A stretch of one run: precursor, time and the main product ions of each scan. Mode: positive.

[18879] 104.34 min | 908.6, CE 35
BEGIN PEAKS
- 329.3 / 15
- 339.2 / 21
- 343.9 / 8
- 554.7 / 13
- 586.1 / 13
- 595.4 / 9
- 647.1 / 8
- 656.0 / 15
- 699.5 / 31
- 774.3 / 11
- 787.4 / 44
- 804.4 / 31
- 844.7 / 42
- 877.3 / 9
- 891.4 / 100
- 908.6 / 4
END PEAKS

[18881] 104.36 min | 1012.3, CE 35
BEGIN PEAKS
- 478.6 / 20
- 782.1 / 18
- 809.5 / 43
- 811.6 / 41
- 943.3 / 22
- 968.2 / 100
END PEAKS

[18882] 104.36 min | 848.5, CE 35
BEGIN PEAKS
- 249.1 / 10
- 268.3 / 11
- 287.7 / 6
- 297.3 / 15
- 309.0 / 7
- 344.0 / 5
- 384.8 / 16
- 388.6 / 11
- 396.2 / 6
- 397.2 / 7
- 399.2 / 8
- 401.4 / 20
- 422.4 / 9
- 489.3 / 10
- 522.3 / 8
- 554.2 / 3
- 582.6 / 14
- 655.4 / 5
- 679.2 / 6
- 685.2 / 6
- 689.3 / 7
- 709.4 / 5
- 727.4 / 12
- 735.7 / 5
- 743.6 / 4
- 747.6 / 4
- 758.3 / 12
- 774.3 / 17
- 786.6 / 4
- 799.0 / 5
- 811.6 / 10
- 816.7 / 5
- 829.3 / 5
- 830.7 / 10
- 831.4 / 100
- 848.8 / 21
END PEAKS

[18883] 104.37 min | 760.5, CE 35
BEGIN PEAKS
- 280.1 / 2
- 287.2 / 15
- 287.9 / 1
- 299.2 / 2
- 300.0 / 2
- 309.1 / 2
- 373.3 / 8
- 401.0 / 1
- 417.0 / 3
- 441.4 / 6
- 445.5 / 1
- 447.4 / 3
- 492.7 / 3
- 507.1 / 3
- 535.3 / 7
- 545.4 / 3
- 549.3 / 3
- 551.2 / 3
- 569.5 / 4
- 583.1 / 2
- 593.3 / 2
- 609.6 / 4
- 611.0 / 3
- 639.3 / 12
- 651.1 / 8
- 653.5 / 2
- 685.6 / 6
- 688.6 / 4
- 699.9 / 4
- 700.5 / 3
- 703.7 / 4
- 710.6 / 2
- 731.5 / 6
- 742.3 / 10
- 743.2 / 100
- 760.4 / 6
END PEAKS

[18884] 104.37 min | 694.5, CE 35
BEGIN PEAKS
- 464.1 / 5
- 496.5 / 1
- 506.6 / 4
- 531.5 / 2
- 533.6 / 3
- 577.8 / 9
- 591.5 / 9
- 595.4 / 2
- 607.1 / 5
- 609.6 / 6
- 620.1 / 7
- 627.0 / 2
- 632.3 / 2
- 644.8 / 6
- 649.0 / 5
- 663.5 / 100
- 676.4 / 5
- 694.8 / 5
END PEAKS

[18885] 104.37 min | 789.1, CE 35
BEGIN PEAKS
- 269.3 / 45
- 355.2 / 39
- 393.8 / 23
- 499.0 / 35
- 509.1 / 20
- 533.0 / 10
- 583.5 / 11
- 639.3 / 76
- 669.7 / 17
- 721.3 / 16
- 725.1 / 17
- 732.7 / 62
- 740.5 / 23
- 771.5 / 100
END PEAKS

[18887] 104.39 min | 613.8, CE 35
BEGIN PEAKS
- 187.0 / 11
- 226.2 / 10
- 321.0 / 16
- 356.0 / 33
- 356.6 / 16
- 358.1 / 36
- 375.1 / 28
- 385.5 / 40
- 390.3 / 29
- 404.7 / 16
- 415.6 / 15
- 447.5 / 7
- 455.8 / 10
- 477.3 / 14
- 483.3 / 10
- 490.3 / 21
- 493.4 / 26
- 496.5 / 56
- 509.8 / 14
- 511.4 / 16
- 519.3 / 12
- 522.1 / 30
- 539.2 / 19
- 552.9 / 100
- 564.7 / 29
- 567.8 / 37
- 582.5 / 34
- 595.4 / 14
- 596.4 / 74
END PEAKS

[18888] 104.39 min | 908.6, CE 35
BEGIN PEAKS
- 295.2 / 3
- 312.1 / 10
- 329.3 / 5
- 349.0 / 6
- 353.2 / 2
- 358.6 / 2
- 373.3 / 4
- 375.2 / 4
- 429.0 / 3
- 431.3 / 2
- 477.2 / 11
- 580.6 / 9
- 583.6 / 8
- 611.4 / 5
- 631.2 / 10
- 647.8 / 7
- 654.8 / 3
- 657.1 / 4
- 699.6 / 4
- 743.4 / 13
- 763.1 / 12
- 785.6 / 2
- 787.4 / 100
- 795.7 / 2
- 802.8 / 5
- 806.0 / 5
- 847.7 / 4
- 858.9 / 15
- 890.9 / 58
- 891.6 / 39
- 893.7 / 5
END PEAKS

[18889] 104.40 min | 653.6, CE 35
BEGIN PEAKS
- 187.2 / 29
- 197.0 / 12
- 202.2 / 8
- 215.3 / 14
- 243.0 / 29
- 245.2 / 11
- 255.3 / 33
- 265.6 / 26
- 299.6 / 13
- 321.4 / 15
- 333.2 / 34
- 337.4 / 8
- 341.5 / 26
- 355.3 / 12
- 371.1 / 8
- 372.7 / 23
- 389.5 / 13
- 401.9 / 31
- 407.4 / 30
- 416.3 / 11
- 435.4 / 9
- 444.7 / 21
- 474.2 / 9
- 489.4 / 22
- 544.1 / 14
- 569.2 / 21
- 583.5 / 18
- 587.5 / 50
- 591.3 / 14
- 597.6 / 15
- 605.4 / 39
- 610.7 / 18
- 620.4 / 11
- 623.5 / 46
- 636.8 / 16
- 637.7 / 100
END PEAKS

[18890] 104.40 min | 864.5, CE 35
BEGIN PEAKS
- 271.3 / 51
- 326.3 / 55
- 329.5 / 68
- 374.9 / 14
- 399.4 / 47
- 415.6 / 35
- 437.0 / 36
- 479.3 / 37
- 487.6 / 36
- 576.7 / 24
- 643.5 / 14
- 737.0 / 21
- 741.2 / 30
- 743.4 / 53
- 809.8 / 19
- 815.7 / 53
- 828.6 / 22
- 846.4 / 31
- 847.3 / 100
END PEAKS

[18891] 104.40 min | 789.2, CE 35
BEGIN PEAKS
- 331.1 / 79
- 390.5 / 17
- 438.9 / 49
- 479.1 / 14
- 536.6 / 19
- 538.5 / 21
- 630.9 / 20
- 655.7 / 15
- 693.6 / 29
- 721.7 / 21
- 739.7 / 26
- 757.5 / 20
- 771.4 / 100
END PEAKS

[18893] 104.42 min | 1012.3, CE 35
BEGIN PEAKS
- 355.2 / 33
- 513.8 / 29
- 658.9 / 56
- 728.3 / 100
- 796.9 / 26
- 855.4 / 59
- 951.2 / 43
- 967.9 / 39
END PEAKS

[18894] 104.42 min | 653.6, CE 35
BEGIN PEAKS
- 206.2 / 18
- 209.1 / 13
- 219.2 / 21
- 220.1 / 34
- 302.2 / 6
- 356.0 / 16
- 370.8 / 29
- 383.5 / 53
- 384.3 / 34
- 389.3 / 15
- 394.9 / 15
- 402.2 / 16
- 403.3 / 15
- 429.9 / 18
- 463.3 / 50
- 567.4 / 15
- 573.5 / 14
- 586.6 / 16
- 587.7 / 58
- 605.9 / 22
- 623.3 / 9
- 637.0 / 100
END PEAKS

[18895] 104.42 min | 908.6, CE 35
BEGIN PEAKS
- 329.5 / 33
- 433.2 / 44
- 467.2 / 29
- 567.3 / 38
- 661.1 / 26
- 682.8 / 7
- 711.7 / 7
- 725.7 / 15
- 730.2 / 10
- 753.6 / 37
- 787.4 / 61
- 847.8 / 100
- 849.2 / 31
- 890.0 / 13
- 890.8 / 11
- 891.4 / 19
END PEAKS

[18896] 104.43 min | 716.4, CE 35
BEGIN PEAKS
- 265.0 / 3
- 267.2 / 4
- 284.6 / 3
- 292.7 / 2
- 295.3 / 4
- 346.4 / 6
- 355.3 / 4
- 397.2 / 6
- 417.1 / 6
- 428.0 / 3
- 429.4 / 2
- 445.2 / 3
- 457.4 / 2
- 479.2 / 3
- 485.5 / 4
- 497.5 / 12
- 524.9 / 7
- 529.5 / 5
- 543.9 / 14
- 549.6 / 4
- 583.5 / 3
- 593.2 / 3
- 595.2 / 11
- 611.7 / 9
- 622.2 / 6
- 649.8 / 2
- 650.4 / 4
- 655.9 / 8
- 663.0 / 5
- 666.3 / 4
- 667.3 / 2
- 685.0 / 9
- 697.3 / 17
- 697.9 / 6
- 699.3 / 100
- 699.9 / 8
END PEAKS

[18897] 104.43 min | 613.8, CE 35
BEGIN PEAKS
- 213.1 / 18
- 281.3 / 7
- 283.2 / 21
- 299.4 / 6
- 308.0 / 16
- 321.3 / 4
- 345.7 / 18
- 358.9 / 18
- 399.7 / 31
- 410.4 / 4
- 464.5 / 16
- 472.5 / 14
- 508.5 / 10
- 509.6 / 7
- 538.4 / 19
- 564.4 / 25
- 568.8 / 21
- 576.9 / 8
- 578.5 / 38
- 582.4 / 56
- 595.1 / 15
- 596.2 / 100
END PEAKS

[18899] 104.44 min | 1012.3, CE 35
BEGIN PEAKS
- 329.5 / 65
- 401.7 / 12
- 429.1 / 15
- 453.1 / 15
- 705.3 / 13
- 878.3 / 18
- 911.6 / 43
- 995.3 / 100
END PEAKS

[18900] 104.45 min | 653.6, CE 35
BEGIN PEAKS
- 204.4 / 18
- 281.1 / 7
- 291.1 / 18
- 313.2 / 24
- 319.2 / 36
- 325.1 / 18
- 371.4 / 21
- 383.3 / 21
- 384.1 / 29
- 433.1 / 11
- 454.1 / 13
- 495.5 / 32
- 498.3 / 15
- 513.6 / 12
- 549.3 / 22
- 551.8 / 24
- 569.7 / 54
- 576.2 / 37
- 587.6 / 5
- 605.5 / 100
- 609.3 / 28
- 623.4 / 47
- 626.7 / 16
- 637.1 / 6
END PEAKS

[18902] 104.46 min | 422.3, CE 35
BEGIN PEAKS
- 121.1 / 8
- 127.1 / 6
- 143.2 / 10
- 171.0 / 3
- 183.3 / 10
- 214.9 / 20
- 217.4 / 7
- 226.9 / 3
- 239.3 / 15
- 251.4 / 12
- 253.5 / 6
- 265.1 / 6
- 271.3 / 7
- 297.4 / 6
- 304.3 / 17
- 311.8 / 3
- 317.6 / 29
- 319.2 / 8
- 330.4 / 16
- 337.4 / 21
- 345.0 / 11
- 348.5 / 28
- 354.9 / 60
- 359.3 / 7
- 373.3 / 69
- 377.5 / 26
- 381.3 / 28
- 386.2 / 15
- 391.4 / 26
- 394.4 / 9
- 404.3 / 100
- 405.0 / 19
END PEAKS

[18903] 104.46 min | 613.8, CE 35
BEGIN PEAKS
- 272.8 / 8
- 277.7 / 6
- 287.3 / 13
- 353.9 / 6
- 367.4 / 13
- 369.4 / 11
- 370.6 / 16
- 403.1 / 5
- 411.2 / 18
- 436.5 / 19
- 488.3 / 12
- 509.2 / 17
- 532.5 / 22
- 564.3 / 8
- 582.3 / 15
- 596.6 / 100
END PEAKS

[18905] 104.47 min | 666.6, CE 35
BEGIN PEAKS
- 211.4 / 33
- 289.1 / 26
- 346.5 / 25
- 422.2 / 16
- 463.1 / 32
- 553.3 / 26
- 563.5 / 100
- 574.8 / 27
- 577.9 / 21
- 597.9 / 23
- 617.4 / 49
- 630.6 / 64
- 635.0 / 27
- 643.1 / 23
- 648.6 / 43
- 649.7 / 42
END PEAKS

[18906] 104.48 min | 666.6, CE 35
BEGIN PEAKS
- 203.3 / 87
- 337.1 / 20
- 340.3 / 50
- 365.0 / 38
- 407.6 / 11
- 476.0 / 22
- 523.3 / 18
- 559.5 / 22
- 561.3 / 10
- 571.5 / 32
- 572.4 / 9
- 597.0 / 5
- 600.5 / 9
- 608.2 / 14
- 618.5 / 22
- 635.5 / 9
- 636.4 / 37
- 649.6 / 100
- 666.9 / 14
END PEAKS

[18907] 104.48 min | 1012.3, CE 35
BEGIN PEAKS
- 464.4 / 33
- 643.5 / 80
- 784.0 / 32
- 844.6 / 90
- 993.9 / 100
END PEAKS

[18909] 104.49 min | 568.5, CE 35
BEGIN PEAKS
- 295.3 / 1
- 301.1 / 12
- 330.3 / 8
- 344.5 / 1
- 363.4 / 3
- 377.1 / 2
- 403.2 / 3
- 407.4 / 2
- 419.0 / 2
- 464.5 / 2
- 494.6 / 2
- 500.0 / 2
- 501.3 / 12
- 506.6 / 4
- 519.6 / 5
- 534.4 / 2
- 537.0 / 5
- 537.8 / 2
- 550.8 / 100
- 551.7 / 17
END PEAKS

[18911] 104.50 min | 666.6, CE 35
BEGIN PEAKS
- 224.1 / 7
- 255.3 / 8
- 301.2 / 22
- 311.6 / 8
- 413.4 / 7
- 427.3 / 10
- 445.3 / 7
- 451.3 / 10
- 461.3 / 12
- 465.5 / 18
- 471.3 / 23
- 543.5 / 5
- 557.0 / 39
- 589.4 / 23
- 591.1 / 28
- 607.7 / 13
- 609.5 / 38
- 617.4 / 100
- 620.0 / 7
- 635.0 / 12
- 642.4 / 23
- 648.4 / 22
END PEAKS

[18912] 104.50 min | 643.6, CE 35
BEGIN PEAKS
- 270.0 / 11
- 323.7 / 23
- 325.5 / 45
- 336.4 / 12
- 341.4 / 21
- 356.3 / 14
- 370.6 / 43
- 371.3 / 18
- 372.0 / 13
- 373.2 / 12
- 389.3 / 18
- 421.5 / 15
- 437.1 / 24
- 446.1 / 48
- 469.3 / 39
- 500.6 / 18
- 507.0 / 35
- 552.3 / 14
- 567.0 / 40
- 576.6 / 78
- 612.4 / 100
- 625.7 / 54
- 626.6 / 16
- 643.7 / 12
END PEAKS

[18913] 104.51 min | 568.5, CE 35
BEGIN PEAKS
- 214.9 / 1
- 221.0 / 3
- 252.8 / 3
- 253.4 / 2
- 263.1 / 1
- 295.4 / 1
- 304.8 / 1
- 312.8 / 2
- 313.4 / 2
- 327.2 / 2
- 330.3 / 27
- 331.1 / 3
- 335.4 / 1
- 358.9 / 3
- 370.2 / 1
- 373.6 / 2
- 381.4 / 2
- 385.7 / 2
- 419.1 / 1
- 438.6 / 2
- 449.1 / 1
- 500.4 / 1
- 519.2 / 8
- 524.6 / 1
- 533.1 / 3
- 537.1 / 5
- 537.8 / 5
- 550.7 / 100
- 551.5 / 60
- 552.4 / 1
END PEAKS

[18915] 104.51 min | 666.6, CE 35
BEGIN PEAKS
- 270.4 / 5
- 285.0 / 11
- 295.3 / 12
- 307.5 / 10
- 323.3 / 100
- 337.2 / 16
- 430.2 / 18
- 447.6 / 13
- 475.2 / 22
- 520.9 / 44
- 529.5 / 4
- 601.0 / 5
- 607.7 / 10
- 618.2 / 7
- 618.9 / 12
- 632.2 / 18
- 633.6 / 3
- 649.3 / 6
- 649.9 / 9
END PEAKS

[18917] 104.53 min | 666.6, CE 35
BEGIN PEAKS
- 197.3 / 58
- 360.9 / 12
- 520.9 / 12
- 562.0 / 13
- 571.4 / 33
- 599.3 / 10
- 617.4 / 100
- 635.4 / 12
- 649.1 / 37
END PEAKS

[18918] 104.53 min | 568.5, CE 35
BEGIN PEAKS
- 239.3 / 4
- 249.3 / 5
- 257.3 / 2
- 295.3 / 5
- 300.9 / 3
- 313.2 / 2
- 330.4 / 15
- 331.6 / 2
- 397.1 / 2
- 417.1 / 1
- 424.6 / 2
- 437.2 / 2
- 439.0 / 2
- 445.1 / 2
- 448.6 / 1
- 461.5 / 6
- 473.2 / 3
- 477.2 / 2
- 501.6 / 2
- 505.3 / 2
- 519.2 / 8
- 523.2 / 3
- 525.2 / 2
- 532.7 / 3
- 537.3 / 20
- 550.7 / 100
- 551.8 / 16
- 552.7 / 13
END PEAKS

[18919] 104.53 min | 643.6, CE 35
BEGIN PEAKS
- 195.0 / 17
- 233.3 / 20
- 237.1 / 17
- 243.0 / 24
- 255.0 / 18
- 270.2 / 34
- 273.2 / 34
- 299.1 / 19
- 355.2 / 52
- 356.2 / 36
- 370.8 / 45
- 408.9 / 25
- 409.6 / 31
- 429.9 / 26
- 445.2 / 17
- 445.9 / 40
- 455.6 / 53
- 457.4 / 23
- 489.5 / 25
- 492.1 / 23
- 494.5 / 22
- 506.7 / 19
- 508.2 / 77
- 513.3 / 16
- 527.5 / 45
- 554.5 / 100
- 555.4 / 30
- 559.2 / 46
- 566.6 / 33
- 594.0 / 73
- 601.0 / 32
- 608.7 / 89
- 612.3 / 96
- 616.6 / 28
- 625.5 / 98
- 626.1 / 47
END PEAKS

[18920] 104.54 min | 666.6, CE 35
BEGIN PEAKS
- 336.4 / 11
- 434.3 / 32
- 454.5 / 18
- 511.5 / 24
- 567.4 / 11
- 573.5 / 6
- 595.5 / 11
- 600.2 / 6
- 608.3 / 19
- 611.3 / 12
- 617.5 / 21
- 618.3 / 30
- 625.6 / 70
- 636.6 / 41
- 649.4 / 100
END PEAKS

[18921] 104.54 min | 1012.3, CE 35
BEGIN PEAKS
- 341.3 / 29
- 520.5 / 53
- 523.3 / 38
- 599.9 / 100
- 910.3 / 69
- 994.2 / 58
- 1012.1 / 36
END PEAKS

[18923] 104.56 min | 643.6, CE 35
BEGIN PEAKS
- 220.9 / 25
- 251.5 / 7
- 261.1 / 18
- 269.2 / 13
- 312.4 / 10
- 313.5 / 23
- 335.4 / 10
- 364.5 / 8
- 373.2 / 22
- 434.0 / 17
- 445.6 / 44
- 455.1 / 11
- 504.6 / 28
- 508.4 / 5
- 578.7 / 10
- 583.6 / 15
- 585.1 / 18
- 588.9 / 7
- 594.5 / 100
- 606.2 / 15
- 612.1 / 87
- 625.3 / 21
- 626.3 / 32
- 643.9 / 30
END PEAKS

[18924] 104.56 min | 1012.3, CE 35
BEGIN PEAKS
- 341.4 / 20
- 404.2 / 28
- 420.7 / 77
- 519.1 / 22
- 556.7 / 36
- 654.4 / 18
- 729.3 / 40
- 785.2 / 22
- 835.6 / 100
- 867.1 / 46
- 993.8 / 56
END PEAKS

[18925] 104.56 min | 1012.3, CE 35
BEGIN PEAKS
- 546.2 / 34
- 626.9 / 100
- 800.2 / 17
- 938.6 / 28
- 953.8 / 25
- 994.9 / 43
END PEAKS

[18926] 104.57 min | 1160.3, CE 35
BEGIN PEAKS
- 356.2 / 39
- 461.5 / 37
- 505.6 / 79
- 774.2 / 46
- 931.7 / 100
- 1065.0 / 98
- 1072.0 / 96
END PEAKS

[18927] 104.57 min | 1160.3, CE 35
BEGIN PEAKS
- 355.0 / 30
- 405.6 / 54
- 445.0 / 91
- 453.4 / 20
- 523.6 / 39
- 595.9 / 32
- 663.5 / 20
- 697.6 / 40
- 761.2 / 100
- 925.7 / 34
- 932.8 / 95
- 939.6 / 41
- 1094.5 / 62
- 1126.2 / 38
END PEAKS

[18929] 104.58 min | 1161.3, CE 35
BEGIN PEAKS
- 429.2 / 14
- 445.4 / 25
- 533.5 / 11
- 613.1 / 9
- 640.0 / 100
- 802.7 / 23
- 967.6 / 11
- 1049.5 / 23
END PEAKS

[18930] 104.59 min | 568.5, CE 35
BEGIN PEAKS
- 286.2 / 1
- 289.1 / 1
- 298.2 / 3
- 312.1 / 1
- 312.9 / 1
- 314.4 / 6
- 317.2 / 1
- 330.3 / 13
- 331.4 / 6
- 337.6 / 1
- 360.0 / 2
- 408.3 / 2
- 454.4 / 2
- 506.4 / 3
- 520.5 / 1
- 524.6 / 1
- 538.0 / 4
- 550.8 / 100
- 551.6 / 56
- 552.6 / 21
END PEAKS

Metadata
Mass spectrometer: LTQ-FT (Thermo Fisher Scientific)
Run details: a blank or control run
Project: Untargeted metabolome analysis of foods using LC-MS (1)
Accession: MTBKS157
